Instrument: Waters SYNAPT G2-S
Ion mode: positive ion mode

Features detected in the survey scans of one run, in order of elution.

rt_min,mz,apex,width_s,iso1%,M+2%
9.88,371.225,2.5e3,16,-,-
9.88,523.299,1.4e3,16,-,-
9.88,512.412,1.3e3,13,-,-
9.90,246.220,3.1e3,11,-,-
9.90,179.035,2.7e3,27,-,-
9.90,343.293,2.0e3,27,-,-
9.90,908.547,1.6e3,11,-,-
9.90,804.478,1.6e3,10,-,-
9.92,231.250,3.3e3,15,-,-
9.92,612.500,3.2e3,5,-,-
9.92,568.473,2.7e3,6,-,-
9.92,788.601,2.5e3,4,-,-
9.92,1052.758,2.2e3,5,-,-
9.92,677.455,2.1e3,4,-,-
9.92,645.461,2.1e3,6,-,-
9.92,256.262,1.8e3,5,-,-
9.92,327.076,1.8e3,10,-,-
9.92,243.181,1.7e3,7,-,-
9.92,177.111,1.6e3,23,-,-
9.92,325.210,1.6e3,9,-,-
9.94,922.413,6.7e3,7,65,-
9.94,904.685,5.3e3,10,54,-
9.94,681.487,4.7e3,5,54,-
9.94,659.475,4.3e3,7,57,-
9.94,950.443,3.4e3,5,68,-
9.94,284.293,3.3e3,5,-,-
9.94,656.525,3.1e3,6,-,-
9.94,752.555,3.0e3,8,-,-
9.94,691.259,2.9e3,4,-,-
9.94,832.624,2.7e3,10,-,-
9.94,964.704,2.7e3,14,-,-
9.94,744.577,2.6e3,4,-,-
9.94,593.436,2.5e3,4,-,-
9.94,524.449,2.4e3,6,-,-
9.94,789.241,2.3e3,6,-,-
9.94,419.370,2.2e3,4,-,-
9.94,752.379,2.0e3,4,-,-
9.94,926.623,1.9e3,7,-,-
9.94,1136.843,1.9e3,6,-,-
9.94,751.478,1.6e3,6,-,-
